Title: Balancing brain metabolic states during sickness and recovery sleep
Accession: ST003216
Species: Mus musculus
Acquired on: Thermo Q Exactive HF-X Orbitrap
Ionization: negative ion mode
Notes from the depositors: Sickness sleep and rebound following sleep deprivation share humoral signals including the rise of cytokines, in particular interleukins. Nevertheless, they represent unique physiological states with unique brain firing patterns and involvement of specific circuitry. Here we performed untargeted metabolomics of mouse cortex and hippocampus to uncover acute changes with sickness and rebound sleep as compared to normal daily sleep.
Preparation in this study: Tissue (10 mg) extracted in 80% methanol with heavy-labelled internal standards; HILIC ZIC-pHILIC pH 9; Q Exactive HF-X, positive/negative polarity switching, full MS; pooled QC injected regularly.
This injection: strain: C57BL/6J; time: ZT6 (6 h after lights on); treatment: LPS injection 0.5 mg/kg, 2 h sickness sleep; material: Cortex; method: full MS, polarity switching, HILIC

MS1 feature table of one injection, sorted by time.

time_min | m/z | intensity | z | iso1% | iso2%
3.82 | 136.0512 | 3.4e5 | - | - | -
3.82 | 110.0356 | 3.2e5 | - | - | -
3.88 | 191.0192 | 3.1e6 | - | - | -
3.88 | 135.0501 | 2.0e6 | - | - | -
3.88 | 239.0433 | 1.1e6 | - | - | -
3.90 | 134.0590 | 2.8e5 | - | - | -
3.90 | 118.0407 | 2.8e5 | - | - | -
3.92 | 187.0414 | 3.5e6 | - | - | -
3.92 | 132.0563 | 9.3e5 | - | - | -
3.92 | 186.0450 | 8.1e5 | - | - | -
3.92 | 121.0516 | 7.6e5 | - | - | -
3.92 | 163.0621 | 6.7e5 | - | - | -
3.92 | 131.0359 | 5.4e5 | - | - | -
3.92 | 148.0512 | 5.3e5 | - | - | -
3.92 | 122.0356 | 5.0e5 | - | - | -
3.92 | 133.0516 | 4.7e5 | - | - | -
3.92 | 145.0516 | 4.5e5 | - | - | -
3.92 | 147.0672 | 4.0e5 | - | - | -
3.92 | 171.0674 | 3.1e5 | - | - | -
3.94 | 119.0346 | 6.2e5 | - | - | -
3.95 | 121.0291 | 4.7e6 | - | - | -
3.95 | 138.0192 | 3.7e6 | - | - | -
3.95 | 169.0171 | 1.1e6 | 1 | 7 | -
3.95 | 417.1158 | 1.0e6 | 1 | 17 | -
3.97 | 129.0917 | 2.8e6 | - | - | -
3.97 | 90.0275 | 4.9e5 | - | - | -
4.01 | 121.0291 | 4.7e6 | - | - | -
4.01 | 129.0190 | 4.4e6 | - | - | -
4.01 | 143.1073 | 3.8e6 | - | - | -
4.01 | 73.0293 | 3.1e6 | - | - | -
4.01 | 477.1762 | 1.4e6 | 1 | 17 | -
4.01 | 85.0293 | 1.2e6 | - | - | -
4.01 | 134.0343 | 1.1e6 | - | - | -
4.01 | 166.9932 | 1.1e6 | - | - | -
4.01 | 134.0524 | 3.3e5 | - | - | -
4.01 | 134.0560 | 3.1e5 | - | - | -
4.03 | 540.1747 | 6.9e5 | - | - | -
4.03 | 637.1590 | 4.9e5 | - | - | -
4.03 | 555.1670 | 2.9e5 | 1 | 26 | -
4.05 | 135.0438 | 3.0e6 | 1 | 6 | -
4.05 | 541.1709 | 3.0e6 | - | - | -
4.08 | 129.0190 | 4.8e6 | - | - | -
4.08 | 132.0565 | 4.2e6 | - | - | -
4.08 | 109.0404 | 3.5e6 | - | - | -
4.08 | 163.0621 | 3.1e6 | - | - | -
4.08 | 121.0516 | 3.0e6 | - | - | -
4.08 | 145.0516 | 2.5e6 | - | - | -
4.08 | 148.0512 | 2.1e6 | - | - | -
4.08 | 171.0668 | 1.7e6 | - | - | -
4.08 | 83.0249 | 1.5e6 | - | - | -
4.08 | 133.0517 | 1.5e6 | 1 | 13 | 6
4.08 | 157.0512 | 1.5e6 | - | - | -
4.08 | 177.0777 | 1.4e6 | - | - | -
4.08 | 122.0356 | 1.3e6 | - | - | -
4.08 | 124.0512 | 1.3e6 | - | - | -
4.08 | 120.0564 | 1.2e6 | - | - | -
4.08 | 150.0668 | 1.2e6 | - | - | -
4.08 | 147.0672 | 1.2e6 | - | - | -
4.08 | 92.0252 | 1.2e6 | - | - | -
4.08 | 175.0620 | 1.2e6 | - | - | -
4.08 | 82.0408 | 1.1e6 | - | - | -
4.08 | 123.0560 | 1.1e6 | - | - | -
4.08 | 118.0407 | 1.1e6 | - | - | -
4.08 | 130.0407 | 1.0e6 | - | - | -
4.08 | 189.0776 | 9.3e5 | - | - | -
4.08 | 186.0780 | 9.2e5 | - | - | -
4.08 | 108.0200 | 7.9e5 | - | - | -
4.08 | 149.0464 | 7.5e5 | - | - | -
4.08 | 173.0825 | 7.2e5 | - | - | -
4.08 | 138.0668 | 6.7e5 | - | - | -
4.08 | 144.0563 | 6.6e5 | - | - | -
4.08 | 172.0623 | 6.3e5 | - | - | -
4.08 | 110.0356 | 6.2e5 | - | - | -
4.08 | 105.0455 | 5.8e5 | - | - | -
4.08 | 95.0248 | 5.7e5 | - | - | -
4.08 | 173.0461 | 5.5e5 | - | - | -
4.08 | 121.0404 | 5.3e5 | - | - | -
4.08 | 187.0616 | 5.2e5 | - | - | -
4.08 | 185.0822 | 4.9e5 | - | - | -
4.08 | 137.0352 | 4.5e5 | - | - | -
4.08 | 152.0461 | 4.1e5 | - | - | -
4.08 | 201.0773 | 3.8e5 | - | - | -
4.08 | 166.0605 | 3.5e5 | - | - | -
4.08 | 81.0456 | 3.4e5 | - | - | -
4.08 | 97.0404 | 3.0e5 | - | - | -
4.08 | 164.0824 | 3.0e5 | - | - | -
4.08 | 127.0509 | 2.9e5 | - | - | -
4.10 | 312.0943 | 4.8e5 | - | - | -
4.12 | 73.0293 | 3.0e6 | - | - | -
4.12 | 135.9446 | 1.1e6 | - | - | -
4.12 | 288.0707 | 5.6e5 | 1 | 18 | -
4.12 | 542.1749 | 5.6e5 | - | - | -
4.12 | 140.9859 | 2.9e5 | - | - | -
4.12 | 326.1098 | 2.9e5 | - | - | -
4.14 | 134.0338 | 1.0e6 | - | - | -
4.14 | 152.0019 | 5.5e5 | - | - | -
4.16 | 112.0513 | 1.4e6 | - | - | -
4.16 | 134.0499 | 9.9e5 | - | - | -
4.16 | 134.0508 | 4.4e5 | - | - | -
4.18 | 128.0350 | 4.8e6 | - | - | -
